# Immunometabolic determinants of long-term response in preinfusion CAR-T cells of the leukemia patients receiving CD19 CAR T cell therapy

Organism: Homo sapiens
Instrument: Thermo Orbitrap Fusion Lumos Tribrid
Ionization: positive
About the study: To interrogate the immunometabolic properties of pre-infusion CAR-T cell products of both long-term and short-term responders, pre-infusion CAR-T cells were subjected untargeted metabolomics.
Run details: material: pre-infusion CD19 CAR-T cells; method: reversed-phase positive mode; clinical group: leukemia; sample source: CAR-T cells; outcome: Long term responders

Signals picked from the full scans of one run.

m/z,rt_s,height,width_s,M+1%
125.0820,669,6.3e5,2,-
209.1033,669,6.3e5,2,-
215.1039,669,6.3e5,2,-
166.0974,669,6.2e5,3,-
256.1306,669,5.9e5,2,-
142.0974,669,5.7e5,2,-
270.1463,669,5.6e5,2,-
193.1084,669,5.6e5,2,-
126.0661,669,5.6e5,6,-
208.1193,669,5.5e5,2,-
125.1072,669,5.4e5,2,-
114.1024,669,5.3e5,2,-
152.0818,669,5.3e5,6,-
258.1463,669,5.0e5,2,-
123.0917,669,5.0e5,2,-
206.1036,669,4.9e5,3,-
233.1511,669,4.8e5,3,-
245.1510,669,4.8e5,3,-
214.1087,669,4.7e5,6,-
218.1036,669,4.7e5,2,-
194.1400,669,4.7e5,3,-
220.1193,669,4.6e5,2,-
241.1197,669,4.5e5,3,-
131.0814,669,4.3e5,2,-
168.1131,669,4.3e5,3,-
180.1245,669,4.2e5,3,-
183.1241,669,4.2e5,3,-
164.1011,669,4.1e5,3,-
187.0979,669,4.1e5,3,-
183.0878,669,4.0e5,3,-
194.1037,669,4.0e5,2,-
155.1291,669,4.0e5,2,-
257.1509,669,3.8e5,3,-
174.0773,669,3.7e5,3,-
272.1619,669,3.7e5,2,-
230.1401,669,3.6e5,4,-
197.1033,669,3.6e5,2,-
141.9585,669,3.5e5,4,-
244.1308,669,3.4e5,2,-
255.1352,669,3.4e5,2,-
227.1040,669,3.4e5,6,-
247.1303,669,3.3e5,2,-
168.0766,669,3.3e5,3,-
512.4682,669,3.3e5,4,-
201.1134,669,3.3e5,2,-
203.1290,669,3.3e5,3,-
144.0767,669,3.2e5,3,-
268.1306,669,3.1e5,4,-
166.1087,669,3.0e5,3,-
182.9852,669,3.0e5,4,-
193.1448,669,2.9e5,6,-
236.1143,669,2.9e5,3,-
232.1194,669,2.9e5,4,-
282.1462,669,2.6e5,3,-
135.0915,669,2.5e5,3,-
182.0925,669,2.4e5,7,-
162.0774,669,2.4e5,4,-
194.0925,669,2.4e5,5,-
254.1149,669,2.3e5,2,-
205.1083,669,2.2e5,3,-
232.1556,669,2.2e5,7,-
174.1026,669,2.2e5,6,-
141.1021,669,2.0e5,3,-
142.0611,669,2.0e5,3,-
204.0879,669,1.9e5,8,-
158.0712,669,1.9e5,3,-
245.1146,669,1.9e5,8,-
165.0770,669,5.9e5,6,-
929.7405,669,2.1e5,7,-
998.2884,673,8.9e5,8,79
888.7698,673,7.3e5,34,-
852.2496,673,5.0e5,52,-
913.7456,673,4.9e5,7,-
941.7773,673,3.4e5,10,-
1058.9154,673,3.2e5,2,57
1072.3072,673,3.2e5,3,-
473.3183,673,3.1e5,3,-
1074.3038,673,3.1e5,8,-
1104.3098,673,2.6e5,4,-
943.7566,673,2.5e5,11,59
809.5875,673,2.2e5,7,-
895.7344,673,2.1e5,5,-
660.6297,673,2.0e5,7,-
158.0923,673,2.0e5,7,-
811.6034,673,1.9e5,8,-
766.5384,673,1.8e5,22,-
813.6852,673,1.8e5,4,-
124.0892,674,3.0e5,4,-
124.0916,674,2.7e5,13,-
170.0923,674,8.8e5,2,-
128.0817,674,7.9e5,2,-
242.1150,674,5.9e5,2,-
195.0877,674,5.3e5,2,-
219.1354,674,4.5e5,2,-
256.1305,674,4.3e5,3,-
123.0665,674,4.1e5,2,-
180.1244,674,3.7e5,2,-
244.1307,674,2.8e5,3,-
220.1557,674,2.3e5,3,-
236.1144,674,2.2e5,3,-
